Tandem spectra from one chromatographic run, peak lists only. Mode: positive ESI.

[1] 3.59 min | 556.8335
    70.0758 (461)
    171.1631 (526)
    229.1704 (512)
    230.1299 (664)
    245.1433 (454)
    263.1575 (1000)
    332.1655 (468)
    342.2020 (471)
    360.2129 (823)
    455.2917 (574)

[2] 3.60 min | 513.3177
    70.0761 (168)
    120.0928 (259)
    171.1635 (325)
    195.1282 (150)
    217.1499 (261)
    245.1325 (1000)
    342.2033 (425)
    427.2968 (203)
    455.2930 (404)
    472.3199 (177)

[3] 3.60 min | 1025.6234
    455.2926 (96)
    583.3574 (314)
    584.3601 (105)
    653.4395 (81)
    781.5048 (387)
    782.5081 (180)
    827.4769 (1000)
    828.4797 (442)
    829.4825 (108)
    1025.6243 (618)

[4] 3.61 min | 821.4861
    169.1478 (468)
    215.1553 (925)
    272.1793 (453)
    338.1564 (436)
    385.2685 (364)
    409.2335 (521)
    437.2299 (1000)
    550.3196 (439)
    581.4001 (260)
    607.3440 (325)

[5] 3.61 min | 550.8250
    70.0761 (173)
    136.0885 (343)
    155.0952 (292)
    183.1638 (222)
    213.1033 (180)
    217.1500 (223)
    230.1305 (1000)
    235.1612 (206)
    337.2456 (405)
    365.2419 (246)

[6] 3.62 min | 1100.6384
    230.1302 (92)
    337.2451 (127)
    365.2416 (257)
    594.3591 (841)
    595.3619 (254)
    609.3747 (120)
    838.4933 (315)
    839.4965 (137)
    871.5209 (152)
    1100.6395 (1000)

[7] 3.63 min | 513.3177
    70.0761 (184)
    120.0928 (287)
    171.1634 (343)
    195.1280 (160)
    217.1498 (280)
    245.1326 (1000)
    342.2031 (454)
    427.2964 (211)
    455.2928 (407)
    472.3204 (180)

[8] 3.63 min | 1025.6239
    455.2928 (102)
    583.3574 (332)
    584.3603 (108)
    653.4391 (82)
    781.5046 (388)
    782.5081 (178)
    827.4765 (1000)
    828.4795 (443)
    829.4819 (112)
    1025.6237 (604)

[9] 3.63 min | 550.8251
    70.0760 (173)
    136.0883 (365)
    155.0950 (293)
    183.1638 (207)
    213.1031 (187)
    217.1497 (213)
    230.1303 (1000)
    235.1612 (205)
    337.2449 (406)
    365.2414 (243)

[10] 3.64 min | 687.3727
    70.0759 (95)
    167.0955 (99)
    212.1187 (202)
    217.0978 (259)
    229.1713 (1000)
    230.1743 (141)
    288.1382 (97)
    309.1656 (91)
    440.2772 (155)
    534.2504 (221)

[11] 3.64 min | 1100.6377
    230.1301 (97)
    337.2453 (130)
    365.2413 (265)
    594.3588 (868)
    595.3617 (260)
    609.3747 (124)
    838.4929 (320)
    839.4958 (138)
    871.5204 (150)
    1100.6389 (1000)

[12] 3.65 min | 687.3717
    70.0759 (102)
    167.0952 (97)
    189.1019 (87)
    212.1183 (202)
    217.0976 (266)
    229.1712 (1000)
    230.1742 (142)
    288.1384 (89)
    440.2759 (155)
    534.2502 (236)

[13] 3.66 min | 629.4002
    127.0987 (266)
    155.0950 (610)
    183.1635 (727)
    211.1598 (605)
    229.1715 (194)
    284.1584 (182)
    328.2441 (1000)
    329.2464 (226)
    383.2530 (162)
    399.2263 (167)

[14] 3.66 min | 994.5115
    233.1455 (232)
    261.1415 (576)
    358.1583 (247)
    376.2098 (1000)
    484.3044 (232)
    489.2994 (223)
    505.2337 (327)
    618.3223 (466)
    619.3109 (451)
    994.5123 (274)

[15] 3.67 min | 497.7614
    70.0761 (391)
    116.0822 (1000)
    120.0934 (193)
    136.0885 (788)
    183.1629 (331)
    185.0721 (192)
    230.0938 (304)
    233.1437 (207)
    247.1201 (196)
    358.1581 (212)

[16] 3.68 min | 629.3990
    70.0760 (251)
    127.0987 (384)
    155.0948 (824)
    183.1633 (973)
    211.1593 (685)
    217.1499 (242)
    229.1702 (433)
    284.1569 (256)
    328.2440 (1000)
    383.2522 (313)

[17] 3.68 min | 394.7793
    70.0763 (394)
    110.0819 (659)
    166.0751 (571)
    197.1429 (377)
    220.1225 (275)
    223.1725 (243)
    229.1707 (445)
    237.1510 (1000)
    350.2421 (468)
    376.2232 (305)

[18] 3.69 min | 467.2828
    70.0757 (263)
    86.1068 (214)
    110.0825 (1000)
    116.0818 (552)
    183.1641 (202)
    211.1586 (169)
    212.1170 (163)
    223.1711 (249)
    229.1711 (236)
    251.1670 (357)

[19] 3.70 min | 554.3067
    70.0758 (317)
    136.0880 (383)
    155.0948 (315)
    183.1635 (527)
    211.1598 (475)
    217.1495 (207)
    229.1711 (1000)
    230.1298 (533)
    231.1143 (291)
    337.2438 (318)

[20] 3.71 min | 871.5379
    217.1496 (141)
    227.1186 (178)
    245.1448 (133)
    344.2030 (1000)
    345.2058 (174)
    528.3482 (122)
    588.3354 (552)
    589.3383 (196)
    659.3763 (186)
    871.5395 (309)

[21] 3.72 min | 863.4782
    169.1107 (154)
    227.1188 (321)
    316.1858 (124)
    326.1921 (414)
    473.2657 (138)
    542.2916 (117)
    548.3028 (528)
    549.3043 (177)
    641.3649 (216)
    863.4764 (1000)

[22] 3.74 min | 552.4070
    70.0758 (138)
    86.1075 (73)
    183.1637 (402)
    211.1597 (495)
    212.1625 (75)
    229.1712 (1000)
    230.1301 (135)
    230.1743 (132)
    324.2503 (100)
    552.4076 (118)

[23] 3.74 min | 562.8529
    171.1632 (913)
    199.1232 (693)
    217.1494 (381)
    227.1193 (835)
    229.1347 (387)
    245.1453 (554)
    342.2030 (817)
    344.2035 (989)
    455.2927 (1000)
    472.3197 (534)

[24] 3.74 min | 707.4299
    70.0758 (306)
    116.0817 (336)
    183.1636 (544)
    186.1384 (1000)
    211.1608 (539)
    229.1720 (725)
    244.1464 (445)
    284.1447 (315)
    600.8669 (294)
    601.3707 (284)

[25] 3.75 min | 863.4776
    215.1544 (352)
    227.1187 (437)
    229.1715 (510)
    244.1469 (307)
    245.1383 (336)
    326.1921 (704)
    489.2634 (265)
    548.3024 (557)
    641.3660 (264)
    863.4780 (1000)

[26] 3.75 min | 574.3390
    120.0923 (389)
    171.1633 (1000)
    199.1231 (506)
    199.1590 (393)
    227.1194 (660)
    245.1456 (464)
    342.2025 (567)
    344.2030 (768)
    455.2921 (740)
    474.7724 (646)

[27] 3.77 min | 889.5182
    217.1461 (91)
    229.1676 (243)
    245.1417 (110)
    263.1533 (96)
    286.1911 (109)
    383.2467 (1000)
    384.2498 (222)
    627.3766 (406)
    628.3795 (156)
    889.5178 (308)

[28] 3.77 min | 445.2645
    70.0753 (187)
    127.0961 (128)
    136.0862 (1000)
    155.0926 (307)
    217.1470 (409)
    229.1674 (589)
    235.1581 (279)
    245.1427 (269)
    286.1909 (242)
    383.2483 (173)

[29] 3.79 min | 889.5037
    229.1643 (232)
    245.1383 (106)
    263.1491 (94)
    286.1866 (108)
    360.2035 (87)
    383.2411 (1000)
    384.2442 (217)
    627.3669 (404)
    628.3699 (157)
    889.5048 (302)

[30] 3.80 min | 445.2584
    70.0739 (250)
    127.0955 (156)
    136.0840 (1000)
    155.0899 (301)
    217.1430 (450)
    229.1642 (651)
    235.1539 (277)
    245.1385 (270)
    286.1861 (192)
    383.2407 (183)

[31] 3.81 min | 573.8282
    120.0883 (378)
    171.1585 (1000)
    199.1182 (449)
    227.1112 (571)
    229.1645 (683)
    245.1341 (376)
    342.1921 (480)
    344.1935 (583)
    455.2825 (459)
    474.7592 (549)

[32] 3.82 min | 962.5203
    227.1120 (328)
    326.1818 (600)
    471.2374 (230)
    548.2858 (1000)
    549.2890 (295)
    570.3081 (250)
    740.4167 (242)
    792.4119 (728)
    793.4152 (372)
    962.5217 (723)

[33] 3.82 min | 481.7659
    70.0738 (112)
    120.0889 (1000)
    121.0921 (122)
    199.1160 (204)
    217.1431 (373)
    223.1171 (152)
    227.1115 (472)
    245.1396 (250)
    326.1815 (196)
    471.2390 (129)

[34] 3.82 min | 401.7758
    70.0736 (324)
    110.0797 (477)
    166.0688 (365)
    223.1646 (351)
    229.1652 (400)
    234.1333 (323)
    251.1593 (1000)
    252.1644 (204)
    364.2469 (380)
    376.2090 (188)

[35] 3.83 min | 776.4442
    230.1231 (229)
    245.1232 (1000)
    246.1266 (126)
    296.2074 (162)
    331.1726 (131)
    455.2790 (120)
    583.3395 (335)
    584.3431 (123)
    626.3680 (119)
    725.4379 (208)

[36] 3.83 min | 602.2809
    70.0743 (302)
    116.0787 (230)
    183.1571 (232)
    217.1425 (1000)
    229.1641 (324)
    245.1381 (449)
    329.1931 (179)
    337.2330 (213)
    340.1449 (270)
    360.2042 (251)

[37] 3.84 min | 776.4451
    197.1379 (117)
    230.1230 (237)
    245.1231 (1000)
    246.1267 (118)
    296.2072 (165)
    331.1720 (149)
    455.2779 (123)
    583.3397 (333)
    584.3419 (112)
    725.4378 (195)

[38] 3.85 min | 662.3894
    70.0741 (92)
    197.1369 (87)
    245.1231 (1000)
    246.1262 (113)
    298.1868 (224)
    342.1916 (130)
    397.2566 (237)
    455.2779 (129)
    496.3273 (242)
    583.3387 (190)

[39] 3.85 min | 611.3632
    70.0734 (117)
    169.1424 (166)
    197.1376 (283)
    245.1232 (1000)
    246.1267 (140)
    296.2070 (295)
    342.1919 (207)
    395.2763 (146)
    455.2783 (168)
    583.3393 (220)

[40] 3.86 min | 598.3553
    70.0742 (601)
    143.1264 (588)
    171.1214 (662)
    217.1423 (1000)
    227.1132 (383)
    229.1640 (714)
    245.1350 (893)
    342.1919 (423)
    344.1938 (416)
    583.3382 (698)

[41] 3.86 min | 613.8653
    70.0738 (123)
    169.1419 (153)
    197.1373 (301)
    245.1233 (1000)
    246.1266 (122)
    296.2076 (289)
    342.1924 (201)
    395.2775 (153)
    455.2779 (154)
    583.3391 (194)

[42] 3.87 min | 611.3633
    70.0739 (140)
    169.1420 (183)
    197.1376 (300)
    245.1230 (1000)
    246.1271 (124)
    296.2076 (311)
    342.1923 (187)
    395.2780 (155)
    455.2776 (185)
    583.3396 (219)

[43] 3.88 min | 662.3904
    70.0731 (118)
    229.1647 (197)
    244.1383 (191)
    245.1229 (1000)
    298.1876 (190)
    342.1919 (146)
    397.2577 (219)
    455.2787 (150)
    496.3261 (212)
    583.3370 (177)

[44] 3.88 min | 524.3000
    70.0733 (549)
    110.0796 (402)
    169.0847 (589)
    181.1067 (417)
    215.1488 (1000)
    225.1487 (642)
    229.1642 (702)
    282.1703 (854)
    310.1655 (901)
    395.2415 (398)

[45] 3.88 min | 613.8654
    70.0738 (159)
    169.1422 (174)
    197.1374 (285)
    229.1647 (134)
    245.1232 (1000)
    246.1268 (152)
    296.2072 (276)
    342.1921 (213)
    455.2777 (172)
    583.3394 (216)

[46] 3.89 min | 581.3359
    70.0736 (257)
    86.1051 (152)
    110.0792 (161)
    116.0782 (156)
    120.0886 (164)
    182.0530 (166)
    183.1582 (311)
    211.1526 (232)
    229.1643 (1000)
    245.1244 (190)

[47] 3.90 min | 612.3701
    171.1579 (746)
    197.1369 (320)
    199.1157 (432)
    199.1529 (919)
    227.1126 (531)
    245.1244 (1000)
    342.1921 (575)
    344.1918 (757)
    455.2774 (492)
    583.3380 (819)

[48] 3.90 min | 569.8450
    70.0738 (385)
    185.1735 (348)
    213.1693 (409)
    217.1431 (335)
    227.1119 (351)
    229.1643 (550)
    245.1250 (1000)
    342.1924 (614)
    358.2166 (339)
    455.2776 (549)

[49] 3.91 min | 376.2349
    91.0632 (53)
    106.0732 (259)
    118.0736 (183)
    174.1357 (1000)
    175.1389 (124)
    217.1426 (249)
    231.1569 (220)
    259.1526 (70)
    263.1493 (482)
    264.1541 (72)

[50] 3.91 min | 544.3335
    110.0796 (466)
    116.0785 (625)
    120.0886 (309)
    127.0947 (569)
    155.0907 (1000)
    183.1585 (331)
    229.1636 (600)
    251.1615 (342)
    348.2152 (351)
    461.2997 (386)

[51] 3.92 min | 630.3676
    70.0739 (156)
    110.0796 (131)
    183.1578 (211)
    187.1166 (232)
    211.1540 (179)
    229.1641 (1000)
    230.1686 (118)
    231.1356 (116)
    244.1391 (172)
    245.1326 (139)

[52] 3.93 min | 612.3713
    171.1579 (776)
    199.1167 (426)
    199.1532 (1000)
    227.1124 (528)
    245.1349 (367)
    342.1920 (492)
    344.1930 (782)
    455.2781 (475)
    583.3392 (695)
    584.3408 (247)

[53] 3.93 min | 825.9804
    227.1118 (315)
    230.1232 (287)
    296.2068 (220)
    331.1721 (191)
    344.1927 (1000)
    345.1957 (194)
    583.3383 (482)
    626.3665 (190)
    725.4377 (440)
    726.4402 (188)

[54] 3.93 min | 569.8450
    70.0737 (672)
    86.1043 (372)
    171.1568 (393)
    213.1683 (337)
    227.1125 (345)
    229.1631 (1000)
    245.1288 (631)
    342.1910 (483)
    427.2795 (381)
    455.2770 (497)

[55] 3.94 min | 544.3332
    70.0745 (302)
    110.0786 (358)
    116.0793 (723)
    120.0892 (413)
    127.0953 (456)
    155.0894 (579)
    183.1591 (357)
    229.1642 (1000)
    348.2135 (276)
    461.2991 (290)

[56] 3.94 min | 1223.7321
    344.1923 (163)
    455.2771 (173)
    583.3384 (502)
    584.3415 (182)
    752.4899 (197)
    880.5497 (586)
    881.5525 (275)
    926.5204 (1000)
    927.5240 (448)
    1223.7319 (963)

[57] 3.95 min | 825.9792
    199.1166 (186)
    227.1114 (353)
    230.1228 (298)
    296.2069 (246)
    331.1715 (216)
    344.1924 (1000)
    345.1957 (196)
    583.3381 (514)
    707.4254 (184)
    725.4368 (375)

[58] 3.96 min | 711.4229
    199.1167 (349)
    227.1116 (425)
    229.1273 (201)
    298.1871 (234)
    344.1924 (1000)
    345.1956 (177)
    397.2561 (335)
    455.2780 (182)
    496.3258 (327)
    583.3387 (353)

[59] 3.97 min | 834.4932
    227.1117 (338)
    229.1637 (216)
    230.1233 (361)
    244.1393 (348)
    245.1237 (361)
    296.2058 (193)
    344.1925 (1000)
    345.1960 (195)
    583.3398 (475)
    725.4368 (404)

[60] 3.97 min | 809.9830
    70.0731 (54)
    200.1470 (68)
    229.1626 (123)
    244.1382 (64)
    263.1485 (392)
    264.1529 (55)
    344.1942 (51)
    360.2028 (1000)
    361.2062 (239)
    638.3664 (85)

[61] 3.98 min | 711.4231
    199.1165 (376)
    227.1117 (515)
    229.1276 (230)
    298.1867 (294)
    344.1925 (1000)
    345.1961 (199)
    397.2564 (368)
    455.2779 (181)
    496.3268 (330)
    583.3387 (365)

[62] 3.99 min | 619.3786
    227.1124 (211)
    229.1644 (181)
    393.9822 (179)
    455.2796 (139)
    455.9966 (169)
    476.0075 (198)
    478.0023 (391)
    540.0202 (1000)
    558.0284 (347)
    583.3392 (258)

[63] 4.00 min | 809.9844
    186.1331 (99)
    200.1479 (74)
    211.1529 (75)
    229.1635 (144)
    263.1488 (401)
    264.1516 (68)
    344.1932 (75)
    360.2025 (1000)
    361.2063 (239)
    638.3677 (92)

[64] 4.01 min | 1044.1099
    245.1229 (1000)
    246.1262 (103)
    342.1926 (78)
    455.2780 (102)
    583.3384 (387)
    584.3422 (115)
    827.4503 (443)
    828.4525 (195)
    865.4981 (71)
    1032.6344 (102)

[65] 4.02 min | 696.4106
    70.0741 (143)
    120.0889 (116)
    200.1480 (504)
    228.1429 (134)
    245.1232 (1000)
    246.1268 (116)
    342.1922 (216)
    455.2781 (221)
    583.3383 (338)
    638.3676 (202)

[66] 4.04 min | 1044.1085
    245.1225 (1000)
    246.1255 (117)
    342.1916 (89)
    455.2777 (112)
    583.3380 (383)
    584.3408 (123)
    638.3667 (79)
    827.4495 (432)
    828.4520 (185)
    1032.6331 (103)

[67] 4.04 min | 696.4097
    70.0735 (120)
    120.0884 (122)
    200.1483 (509)
    229.1638 (119)
    245.1229 (1000)
    246.1261 (118)
    342.1916 (199)
    455.2775 (224)
    583.3383 (438)
    638.3664 (180)

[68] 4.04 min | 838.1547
    245.1228 (1000)
    246.1259 (127)
    340.1727 (131)
    342.1908 (135)
    453.2576 (161)
    455.2771 (137)
    583.3386 (365)
    584.3424 (117)
    653.3777 (184)
    827.4485 (181)

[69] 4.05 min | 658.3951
    70.0738 (224)
    120.0885 (158)
    183.1571 (138)
    211.1532 (152)
    217.1422 (185)
    245.1236 (1000)
    246.1260 (155)
    342.1913 (285)
    455.2787 (229)
    583.3380 (290)

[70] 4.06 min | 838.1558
    245.1228 (1000)
    246.1259 (114)
    340.1719 (143)
    342.1915 (121)
    453.2575 (135)
    455.2765 (155)
    583.3383 (346)
    584.3404 (127)
    653.3781 (166)
    827.4496 (155)

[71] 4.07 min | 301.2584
    84.0886 (1000)
    85.0930 (128)
    95.0919 (56)
    129.1091 (431)
    130.0943 (961)
    147.1215 (283)
    154.1684 (48)
    200.1752 (69)
    301.2555 (127)

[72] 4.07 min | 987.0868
    245.1225 (1000)
    246.1260 (99)
    342.1918 (89)
    355.1719 (66)
    455.2770 (112)
    472.3043 (67)
    583.3380 (326)
    584.3408 (118)
    827.4479 (249)
    828.4494 (121)

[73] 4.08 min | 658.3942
    70.0738 (160)
    120.0896 (162)
    183.1576 (136)
    217.1420 (159)
    229.1636 (187)
    245.1235 (1000)
    342.1913 (229)
    344.1904 (144)
    455.2781 (202)
    583.3385 (294)

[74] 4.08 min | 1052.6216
    245.1223 (1000)
    246.1255 (113)
    342.1902 (93)
    373.1826 (96)
    455.2778 (132)
    583.3380 (459)
    584.3405 (157)
    827.4496 (513)
    828.4518 (224)
    1032.6335 (87)

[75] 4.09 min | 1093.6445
    227.1116 (190)
    344.1920 (1000)
    345.1953 (160)
    455.2772 (77)
    472.2524 (84)
    583.3379 (287)
    584.3406 (101)
    926.5189 (467)
    927.5217 (208)
    1032.6311 (96)

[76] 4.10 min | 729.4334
    199.1163 (352)
    200.1479 (1000)
    227.1113 (515)
    228.1437 (343)
    342.1918 (443)
    344.1920 (955)
    455.2765 (394)
    583.3376 (846)
    584.3413 (301)
    638.3652 (395)

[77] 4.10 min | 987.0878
    245.1224 (1000)
    246.1253 (112)
    342.1913 (100)
    344.1927 (80)
    355.1743 (83)
    455.2773 (113)
    583.3378 (360)
    584.3406 (113)
    827.4490 (235)
    828.4515 (114)

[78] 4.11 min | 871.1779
    227.1116 (331)
    340.1707 (198)
    344.1918 (1000)
    345.1952 (193)
    453.2582 (241)
    455.2768 (192)
    583.3385 (490)
    584.3422 (194)
    638.3643 (188)
    653.3767 (311)

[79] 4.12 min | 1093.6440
    227.1114 (196)
    344.1920 (1000)
    345.1952 (171)
    472.2520 (92)
    583.3380 (308)
    584.3403 (99)
    638.3653 (87)
    926.5187 (460)
    927.5221 (224)
    1032.6324 (102)

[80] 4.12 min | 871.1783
    227.1120 (330)
    340.1719 (218)
    344.1924 (1000)
    345.1952 (209)
    453.2578 (243)
    455.2776 (195)
    583.3384 (491)
    584.3406 (188)
    638.3658 (174)
    653.3792 (335)

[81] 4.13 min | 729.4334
    199.1155 (250)
    200.1480 (1000)
    227.1112 (426)
    228.1434 (251)
    342.1909 (331)
    344.1920 (929)
    455.2779 (346)
    583.3377 (736)
    584.3401 (256)
    638.3669 (312)

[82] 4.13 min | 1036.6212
    199.1161 (70)
    227.1114 (198)
    344.1921 (1000)
    345.1952 (164)
    455.2775 (89)
    472.2523 (84)
    583.3370 (258)
    584.3393 (93)
    926.5193 (278)
    927.5216 (129)

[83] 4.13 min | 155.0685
    95.0546 (35)
    128.0579 (354)
    129.0518 (115)
    155.0683 (1000)

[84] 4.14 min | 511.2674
    70.0737 (29)
    130.0731 (130)
    227.1267 (1000)
    228.1295 (175)
    229.1634 (89)
    255.1216 (959)
    256.1261 (173)
    283.1167 (201)
    284.1211 (42)

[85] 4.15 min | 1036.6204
    227.1116 (197)
    342.1911 (67)
    344.1919 (1000)
    345.1950 (159)
    455.2753 (93)
    472.2512 (76)
    583.3375 (309)
    584.3387 (98)
    926.5177 (276)
    927.5233 (125)

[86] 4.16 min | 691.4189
    70.0740 (466)
    199.1162 (468)
    211.1533 (435)
    227.1130 (370)
    229.1629 (846)
    245.1317 (553)
    342.1902 (445)
    344.1927 (754)
    455.2754 (476)
    583.3379 (1000)

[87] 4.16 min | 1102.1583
    227.1115 (173)
    245.1233 (109)
    344.1921 (1000)
    345.1947 (179)
    455.2788 (83)
    472.2544 (93)
    583.3375 (302)
    584.3391 (103)
    926.5197 (414)
    927.5223 (231)

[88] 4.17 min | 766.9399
    169.1418 (395)
    227.1113 (330)
    310.1496 (388)
    344.1919 (829)
    381.2240 (500)
    409.2197 (1000)
    455.2769 (260)
    508.2896 (728)
    583.3376 (713)
    584.3417 (270)

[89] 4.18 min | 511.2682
    70.0734 (103)
    110.0795 (58)
    130.0732 (129)
    227.1269 (922)
    228.1292 (182)
    229.1633 (112)
    255.1223 (1000)
    256.1261 (169)
    283.1186 (151)
    284.1208 (69)

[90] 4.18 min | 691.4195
    70.0730 (521)
    183.1570 (581)
    211.1532 (863)
    227.1125 (602)
    229.1631 (801)
    245.1246 (648)
    342.1889 (478)
    344.1913 (852)
    455.2794 (522)
    583.3374 (1000)

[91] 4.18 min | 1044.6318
    227.1116 (202)
    245.1226 (494)
    344.1923 (1000)
    345.1951 (194)
    455.2770 (118)
    583.3386 (434)
    584.3383 (117)
    827.4487 (187)
    926.5198 (284)
    927.5222 (155)

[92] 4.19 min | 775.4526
    169.1427 (398)
    227.1117 (416)
    310.1499 (362)
    344.1921 (1000)
    381.2239 (547)
    409.2202 (941)
    410.2224 (277)
    508.2903 (866)
    583.3381 (612)
    607.3596 (312)

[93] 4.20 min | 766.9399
    169.1417 (387)
    227.1116 (340)
    310.1498 (379)
    344.1922 (790)
    381.2236 (497)
    409.2201 (1000)
    455.2755 (277)
    508.2892 (642)
    583.3371 (703)
    584.3422 (267)

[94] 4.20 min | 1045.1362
    227.1113 (197)
    245.1230 (547)
    342.1910 (117)
    344.1920 (1000)
    345.1953 (168)
    583.3382 (449)
    584.3393 (145)
    827.4466 (187)
    926.5186 (277)
    927.5201 (135)

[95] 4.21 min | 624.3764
    229.1640 (58)
    476.0045 (22)
    478.0004 (40)
    540.0190 (101)
    558.0297 (37)
    622.0438 (1000)

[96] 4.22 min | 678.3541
    183.1572 (829)
    211.1548 (416)
    229.1639 (1000)
    244.1406 (362)
    245.1328 (200)
    258.0721 (203)
    325.1508 (953)
    326.1580 (246)
    326.2165 (280)
    353.1465 (510)

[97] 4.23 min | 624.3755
    229.1638 (43)
    393.9823 (24)
    455.9979 (21)
    476.0047 (27)
    478.0004 (43)
    540.0190 (113)
    558.0286 (41)
    622.0433 (1000)

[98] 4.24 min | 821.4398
    227.1116 (325)
    229.1628 (1000)
    244.1371 (302)
    245.1215 (423)
    344.1936 (835)
    360.2028 (354)
    583.3359 (267)
    588.3151 (293)
    793.4403 (390)
    821.4380 (812)

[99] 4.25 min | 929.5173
    199.1152 (127)
    227.1117 (286)
    229.1628 (312)
    244.1379 (158)
    245.1238 (182)
    326.2161 (246)
    344.1914 (1000)
    345.1956 (231)
    583.3384 (268)
    926.5150 (138)

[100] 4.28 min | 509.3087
    70.0735 (415)
    86.1033 (190)
    110.0782 (197)
    116.0795 (212)
    156.1104 (238)
    183.1569 (212)
    227.1267 (437)
    255.1211 (208)
    281.1592 (1000)
    282.1634 (183)

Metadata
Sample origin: Staphylococcus aureus
Acquired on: maXis
Preparation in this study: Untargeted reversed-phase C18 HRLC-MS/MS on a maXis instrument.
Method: RP-C18 untargeted LC-MS/MS, maXis
Medium: RPMI
Data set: UCSD U01 iARM Set01 COM01 RPMI Metabolomics Untargeted RP-C18
Tags: UCSD U01
